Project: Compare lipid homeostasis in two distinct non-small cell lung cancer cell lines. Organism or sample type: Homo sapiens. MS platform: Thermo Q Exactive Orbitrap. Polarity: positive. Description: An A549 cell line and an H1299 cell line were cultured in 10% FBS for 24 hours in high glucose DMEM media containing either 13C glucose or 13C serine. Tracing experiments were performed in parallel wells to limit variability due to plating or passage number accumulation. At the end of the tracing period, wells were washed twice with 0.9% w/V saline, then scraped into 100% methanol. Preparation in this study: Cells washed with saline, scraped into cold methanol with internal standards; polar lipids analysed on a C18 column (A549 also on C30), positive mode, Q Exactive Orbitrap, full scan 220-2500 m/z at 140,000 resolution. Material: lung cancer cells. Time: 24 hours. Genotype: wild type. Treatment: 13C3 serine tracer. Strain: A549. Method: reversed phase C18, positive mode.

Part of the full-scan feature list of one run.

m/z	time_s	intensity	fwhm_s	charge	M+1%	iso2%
752.604	705	3.5e5	4	-	-	-
386.237	705	2.9e5	9	-	-	-
711.566	706	1.8e6	8	1	57	-
1504.132	706	1.5e6	5	1	104	39
805.615	706	1.3e6	10	-	-	-
1036.996	706	1.3e6	6	1	96	-
730.574	706	1.1e6	12	1	42	-
1021.832	706	1.0e6	6	1	65	-
366.139	706	8.4e5	16	-	-	-
1041.927	706	6.9e5	6	-	-	-
915.590	706	5.0e5	6	-	-	-
360.149	706	3.1e5	5	-	-	-
1567.151	707	1.4e6	6	-	-	-
1616.159	707	1.1e6	7	1	84	-
1558.074	707	8.7e5	8	-	-	-
787.519	707	8.5e5	8	-	-	-
888.526	707	8.3e5	7	1	69	47
683.605	707	7.9e5	8	1	50	-
580.529	707	6.2e5	18	-	-	-
819.659	707	6.1e5	5	-	-	-
1515.108	707	5.4e5	5	-	-	-
861.605	707	4.5e5	14	-	-	-
1508.065	707	4.3e5	6	-	-	-
850.554	707	2.3e6	8	1	50	-
912.569	707	2.3e6	7	1	49	-
765.535	707	2.1e6	4	-	-	-
867.633	707	1.6e6	8	-	-	-
1554.146	707	1.4e6	5	1	120	-
846.540	707	1.3e6	7	1	58	-
826.508	707	1.2e6	5	-	-	-
1574.109	707	1.1e6	6	1	57	82
1530.146	707	1.1e6	4	1	91	-
1592.157	707	1.1e6	10	1	69	-
720.495	707	1.1e6	8	1	42	-
1596.094	707	8.1e5	4	1	108	-
965.862	707	7.0e5	7	1	94	-
772.519	707	6.7e5	4	-	-	-
1526.110	707	6.6e5	9	1	80	-
1548.092	707	5.8e5	9	-	-	-
1512.097	707	5.6e5	4	-	-	-
1554.050	707	4.4e5	4	-	-	-
719.606	708	2.8e6	5	-	-	-
720.608	708	2.2e6	5	-	-	-
1532.066	708	1.1e6	4	1	85	-
726.504	708	1.1e6	8	1	59	-
804.492	708	7.5e5	6	-	-	-
563.502	708	5.4e5	6	-	-	-
828.507	708	4.8e5	6	-	-	-
283.263	708	3.2e5	6	-	-	-
721.613	709	2.1e6	7	1	40	-
1556.064	709	7.4e5	6	1	120	-
1550.113	709	7.3e5	10	1	82	-
703.628	709	6.3e5	20	-	-	-
804.585	709	4.0e5	3	-	-	-
601.518	710	1.6e6	10	1	40	-
819.288	710	1.2e6	5	-	-	-
657.234	710	9.1e5	19	-	-	-
786.504	710	7.5e5	4	-	-	-
778.573	710	6.5e5	11	-	-	-
1572.093	710	6.1e5	12	1	113	-
881.758	710	4.2e5	6	-	-	-
292.102	711	2.5e6	7	-	-	-
1179.836	711	2.3e6	6	1	52	-
756.947	711	2.2e6	6	2	106	-
1159.817	711	2.1e6	5	1	73	72
1177.831	711	1.9e6	7	1	102	-
1247.834	711	1.8e6	7	1	115	87
794.685	711	1.4e6	6	1	66	80
813.696	711	1.2e6	8	-	-	-
1450.914	711	1.1e6	6	1	115	96
880.581	711	1.0e6	11	1	47	-
634.639	711	9.8e5	6	1	45	-
522.597	711	8.0e5	8	1	34	-
650.643	711	7.8e5	4	-	-	-
589.417	711	7.6e5	5	-	-	-
878.809	711	5.3e5	16	-	-	-
431.387	711	4.7e5	5	-	-	-
355.283	711	4.4e5	6	-	-	-
227.022	711	2.8e5	7	-	-	-
544.456	712	2.2e6	6	1	38	-
780.589	712	2.0e6	5	1	38	-
659.596	712	1.3e6	7	-	-	-
907.843	712	1.0e6	5	1	84	-
533.493	712	8.8e5	7	-	-	-
768.940	712	7.6e5	4	-	-	-
549.412	712	6.5e5	3	-	-	-
303.216	712	3.1e5	6	-	-	-
381.297	712	3.1e5	6	-	-	-
818.567	712	2.7e6	15	-	-	-
974.749	712	2.5e6	5	1	70	89
492.425	712	2.0e6	93	-	-	-
632.633	712	1.3e6	7	-	-	-
958.746	712	1.3e6	7	1	53	-
204.086	712	1.2e6	7	-	-	-
956.736	712	1.1e6	5	1	78	-
814.704	712	1.1e6	6	1	45	-
633.637	712	9.7e5	7	-	-	-
580.413	712	7.0e5	4	-	-	-
677.524	712	6.9e5	7	-	-	-
651.647	712	6.1e5	3	1	62	-
866.524	712	5.9e5	8	-	-	-
758.957	712	5.8e5	6	-	-	-
748.975	712	4.6e5	5	-	-	-
888.568	713	2.2e6	11	1	50	16
812.692	713	1.8e6	8	-	-	-
843.632	713	1.6e6	8	1	57	-
822.540	713	1.2e6	10	-	-	-
636.415	713	1.2e6	5	2	59	-
635.411	713	1.2e6	5	2	57	-
864.522	713	8.5e5	11	-	-	-
862.616	713	8.0e5	21	1	61	-
1516.920	713	7.8e5	6	1	85	-
831.633	713	7.8e5	3	-	-	-
268.998	713	6.2e5	24	-	-	-
891.542	713	6.1e5	3	-	-	-
737.611	713	5.6e5	4	-	-	-
645.419	713	5.5e5	6	-	-	-
723.661	713	5.3e5	3	-	-	-
867.586	713	5.0e5	8	-	-	-
349.237	713	4.1e5	22	-	-	-
586.548	713	4.0e5	12	-	-	-
752.517	714	2.5e6	4	1	46	-
812.546	714	1.9e6	11	-	-	-
1287.827	714	1.5e6	5	1	81	84
850.674	714	1.1e6	4	-	-	-
876.570	714	1.0e6	6	1	70	-
814.537	714	9.1e5	5	-	-	-
1496.939	714	7.2e5	7	1	89	-
810.680	715	2.7e6	6	1	49	-
560.500	715	1.8e6	5	1	46	-
562.508	715	1.3e6	5	-	-	-
396.420	715	4.2e5	6	-	-	-
1518.150	716	2.4e6	5	1	83	-
778.534	716	1.9e6	9	-	-	-
538.519	716	1.6e6	6	1	51	-
828.691	716	1.2e6	5	1	70	-
540.525	716	1.2e6	6	-	-	-
1506.153	716	1.1e6	7	1	112	-
508.282	716	8.7e5	5	-	-	-
589.518	716	8.1e5	7	-	-	-
1522.086	716	5.4e5	5	-	-	-
1518.928	716	5.3e5	5	-	-	-
540.303	716	4.4e5	6	-	-	-
792.493	716	2.5e6	6	1	64	-
793.619	716	2.1e6	4	1	78	-
607.507	716	2.0e6	6	1	49	-
757.050	716	1.9e6	5	-	-	-
920.556	716	9.1e5	5	-	-	-
714.588	716	6.6e5	6	-	-	-
782.061	716	6.5e5	4	-	-	-
371.315	716	3.6e5	11	-	-	-
1504.069	717	2.7e6	5	1	78	-
807.656	717	2.1e6	5	-	-	-
471.404	717	1.7e6	31	-	-	-
755.623	717	1.7e6	7	-	-	-
1490.119	717	1.6e6	4	1	111	-
814.506	717	1.4e6	4	-	-	-
1452.138	717	1.3e6	4	1	76	-
687.561	717	1.2e6	4	-	-	-
714.503	717	1.1e6	3	-	-	-
385.273	717	7.4e5	5	-	-	-
1524.092	717	6.1e5	5	-	-	-
776.518	718	1.5e6	4	-	-	-
1194.817	718	1.2e6	5	1	73	-
1569.163	718	8.6e5	7	-	-	-
982.862	718	8.1e5	6	-	-	-
495.440	718	6.6e5	5	-	-	-
1515.077	718	5.9e5	6	-	-	-
572.487	718	5.3e5	18	-	-	-
243.221	718	5.0e5	6	-	-	-
391.283	718	3.4e5	3	-	-	-
1502.051	719	1.2e6	3	1	86	-
845.598	719	9.0e5	13	-	-	-
981.858	719	7.7e5	7	-	-	-
551.503	719	7.7e5	5	-	-	-
1495.035	719	7.0e5	3	1	145	-
669.621	719	4.9e5	6	-	-	-
762.479	720	2.7e6	3	-	-	-
754.619	720	2.6e6	7	-	-	-
846.599	720	1.8e6	5	1	54	-
712.570	720	1.5e6	7	1	56	-
500.438	720	9.4e5	26	-	-	-
776.598	720	8.5e5	8	-	-	-
361.273	720	2.8e6	5	-	-	-
861.669	720	2.6e6	6	1	58	65
502.292	720	2.0e6	4	-	-	-
764.555	720	1.4e6	5	-	-	-
266.283	720	9.8e5	3	-	-	-
838.613	720	8.7e5	5	-	-	-
600.520	720	5.0e5	11	-	-	-
722.510	721	2.9e6	9	1	69	-
816.588	721	2.8e6	5	-	-	-
757.620	721	2.2e6	5	1	45	-
668.618	721	1.6e6	5	-	-	-
1527.149	721	1.2e6	6	-	-	-
1530.077	721	1.1e6	4	1	103	-
1425.051	721	9.3e5	3	-	-	-
1498.057	721	8.4e5	7	-	-	-
357.317	721	5.4e5	24	-	-	-
1558.112	722	1.1e6	4	-	-	-
1504.167	723	1.9e6	4	-	-	-
1595.180	723	1.5e6	4	-	-	-
652.307	723	1.1e6	5	-	-	-
610.183	723	1.0e6	5	-	-	-
1535.120	724	1.7e6	9	-	-	-
1443.062	724	1.4e6	4	-	-	-
858.553	724	1.3e6	9	-	-	-
220.762	725	2.2e6	7	-	-	-
779.556	725	2.1e6	7	2	106	-
399.769	725	1.4e6	6	-	-	-
219.981	725	1.1e6	7	-	-	-
712.525	725	2.1e6	9	-	-	-
1552.154	725	1.5e6	6	-	-	-
691.599	726	2.2e6	6	-	-	-
1164.363	726	1.8e6	7	-	-	-
729.551	726	1.6e6	9	-	-	-
739.589	726	1.1e6	10	-	-	-
225.060	726	4.9e5	18	-	-	-
207.032	727	1.1e6	209	-	-	-
390.276	728	6.4e5	5	-	-	-
840.523	729	1.9e6	4	-	-	-
946.574	729	1.7e6	4	-	-	-
710.508	729	1.0e6	4	-	-	-
841.565	729	8.8e5	3	-	-	-
703.574	729	8.8e5	14	-	-	-
794.505	729	1.4e6	5	-	-	-
1536.125	729	1.1e6	11	-	-	-
542.541	729	9.8e5	4	-	-	-
813.545	729	9.1e5	6	-	-	-
332.330	729	8.7e5	7	-	-	-
1568.161	730	2.6e6	7	1	101	-
1175.366	730	1.8e6	3	2	93	-
867.546	730	1.3e6	7	-	-	-
1559.118	730	8.1e5	3	1	118	-
1011.902	730	7.1e5	5	-	-	-
1549.103	730	6.6e5	5	-	-	-
861.668	731	2.7e6	6	1	58	84
796.076	731	2.7e6	5	-	-	-
1526.111	731	2.2e6	7	1	90	81
910.630	731	1.3e6	6	1	60	-
843.582	731	1.0e6	30	-	-	-
665.655	731	7.8e5	27	-	-	-
1574.114	731	7.2e5	9	-	-	-
1504.128	732	1.8e6	5	1	103	64
821.597	732	1.5e6	11	-	-	-
789.519	732	1.4e6	8	-	-	-
1188.370	732	1.3e6	6	2	142	-
768.630	732	1.2e6	3	1	66	-
972.590	732	8.5e5	12	-	-	-
963.908	732	8.1e5	22	-	-	-
1621.193	733	1.4e6	9	-	-	-
1202.387	733	1.2e6	5	-	-	-
849.616	733	8.8e5	16	-	-	-
1201.378	733	8.7e5	4	-	-	-
906.812	733	7.9e5	13	-	-	-
868.544	733	6.9e5	6	-	-	-
883.737	733	5.8e5	11	-	-	-
908.816	733	5.5e5	6	-	-	-
209.011	733	5.3e5	17	-	-	-
202.193	733	4.8e5	5	-	-	-
1488.098	734	2.2e6	5	1	95	64
1510.085	734	1.5e6	4	1	78	-
817.548	734	1.4e6	5	-	-	-
1575.114	734	9.6e5	6	-	-	-
1005.854	734	8.1e5	30	-	-	-
202.189	734	7.6e5	8	-	-	-
1056.966	734	6.2e5	14	-	-	-
201.538	734	4.0e5	7	-	-	-
651.534	735	1.5e6	7	1	52	-
1620.191	735	1.7e6	8	-	-	-
882.730	735	1.4e6	12	-	-	-
715.546	735	1.3e6	12	-	-	-
757.592	735	6.9e5	9	-	-	-
909.823	735	6.8e5	12	-	-	-
1565.127	735	6.0e5	11	-	-	-
1576.126	736	2.4e6	7	1	108	-
1534.083	736	1.6e6	6	1	81	-
1600.123	736	1.2e6	10	1	115	-
1622.204	736	1.2e6	12	1	81	-
898.785	736	6.5e5	15	-	-	-
369.383	736	4.6e5	30	-	-	-
1518.084	737	1.7e6	6	1	76	77
1494.086	737	1.2e6	8	1	106	85
765.536	737	1.1e6	48	-	-	-
1529.138	737	8.9e5	3	-	-	-
1583.075	737	7.6e5	5	-	-	-
712.609	737	5.5e5	6	-	-	-
1558.073	738	2.3e6	7	1	104	-
883.690	738	8.4e5	4	-	-	-
1599.113	738	5.8e5	6	-	-	-
628.508	738	5.4e5	4	-	-	-
540.534	738	5.0e5	4	-	-	-
904.805	738	4.6e5	7	-	-	-
806.508	739	1.7e6	7	1	63	-
821.626	739	9.9e5	6	-	-	-
794.648	739	7.8e5	4	-	-	-
1006.858	739	5.9e5	13	-	-	-
899.787	739	5.9e5	6	-	-	-
1550.111	739	5.8e5	6	-	-	-
780.589	739	1.6e6	7	1	58	-
869.647	739	1.5e6	8	1	54	-
914.583	739	1.4e6	8	1	45	-
819.568	739	1.2e6	10	-	-	-
756.589	739	1.2e6	11	-	-	-
827.599	739	8.0e5	7	-	-	-
806.605	739	7.7e5	7	-	-	-
1508.099	739	7.4e5	3	1	89	-
964.909	739	6.6e5	11	-	-	-
1618.172	739	6.3e5	7	-	-	-
383.315	739	4.6e5	30	-	-	-
371.218	739	3.7e5	23	-	-	-
772.611	740	1.3e6	7	-	-	-
1522.103	740	6.8e5	11	-	-	-
597.524	740	3.7e5	7	-	-	-
714.543	741	2.8e6	12	-	-	-
758.605	741	2.7e6	10	1	55	-
698.508	741	1.7e6	6	1	30	-
882.599	741	8.7e5	8	1	52	-
844.586	741	5.4e5	5	-	-	-
866.539	742	1.7e6	7	1	42	40
886.631	742	1.1e6	11	1	57	-
848.617	742	1.0e6	20	-	-	-
788.517	742	9.7e5	3	-	-	-
687.632	742	6.7e5	14	-	-	-
607.565	742	6.3e5	9	-	-	-
740.980	742	5.4e5	6	-	-	-
736.525	742	5.3e5	4	-	-	-
840.551	742	5.0e5	6	-	-	-
660.540	742	3.8e5	3	-	-	-
325.309	742	3.0e5	15	-	-	-
678.542	743	2.0e6	7	-	-	-
625.575	743	1.9e6	7	1	39	-
801.647	743	1.5e6	6	1	50	-
876.800	743	1.4e6	33	-	-	-
647.558	743	8.9e5	6	-	-	-
749.984	743	7.5e5	4	-	-	-
917.559	743	5.9e5	7	-	-	-
1512.123	743	4.5e5	6	-	-	-
1534.110	743	4.5e5	7	-	-	-
535.366	743	4.5e5	11	-	-	-
283.263	743	4.0e5	14	-	-	-
869.596	743	3.5e5	11	-	-	-
896.667	743	3.4e5	4	-	-	-
986.885	743	3.3e5	13	-	-	-
874.630	743	3.2e5	7	-	-	-
722.510	743	2.8e5	4	-	-	-
967.876	743	2.8e5	13	-	-	-
707.605	744	7.6e5	46	1	52	-
1496.956	744	7.6e5	5	1	92	86
940.601	744	7.2e5	9	1	53	-
680.548	744	4.5e5	5	-	-	-
486.297	744	4.2e5	7	-	-	-
809.650	744	2.1e6	11	-	-	-
782.604	744	1.7e6	8	1	69	-
846.598	744	1.3e6	16	-	-	-
559.516	744	1.3e6	5	1	32	-
838.535	744	1.2e6	7	-	-	-
893.560	744	1.0e6	16	-	-	-
688.304	744	9.2e5	3	-	-	-
1518.937	744	8.6e5	6	1	115	106
748.982	744	6.9e5	6	-	-	-
712.361	744	6.6e5	6	-	-	-
874.573	744	6.4e5	6	-	-	-
586.527	744	5.3e5	5	-	-	-
916.556	744	4.4e5	8	-	-	-
778.531	744	4.1e5	7	-	-	-
764.499	744	3.7e5	4	-	-	-
591.533	745	1.6e6	7	1	49	-
770.506	745	1.5e6	5	-	-	-
878.585	745	1.4e6	8	1	64	-
833.646	745	1.4e6	7	-	-	-
847.612	745	8.8e5	16	-	-	-
837.535	745	8.4e5	22	-	-	-
585.523	745	8.3e5	7	-	-	-
653.549	745	7.1e5	7	1	51	-
850.572	745	6.4e5	4	-	-	-
895.664	745	5.2e5	7	-	-	-
831.633	745	4.7e5	11	-	-	-
1138.696	745	4.3e5	4	-	-	-
1519.089	745	4.1e5	3	-	-	-
751.969	745	3.2e5	6	-	-	-
1511.119	745	2.8e5	6	-	-	-
854.540	746	1.2e6	7	1	51	-
1498.116	746	8.0e5	5	1	72	-
881.756	746	6.8e5	12	-	-	-
847.688	746	4.2e5	6	-	-	-
1533.099	746	3.8e5	7	-	-	-
349.258	746	2.9e5	8	-	-	-
960.589	746	2.8e5	4	-	-	-
811.658	747	1.6e6	7	-	-	-
1448.042	747	6.3e5	4	1	99	90
1472.105	747	3.5e5	5	-	-	-
550.628	748	2.7e6	12	1	45	11
1404.079	748	2.2e6	4	1	81	52
462.297	748	2.1e6	6	1	30	-
339.289	748	1.7e6	6	-	-	-
740.497	748	1.4e6	6	1	46	-
1426.061	748	1.2e6	4	1	89	88
827.663	748	1.0e6	7	1	55	22
1454.093	748	6.6e5	6	-	-	-
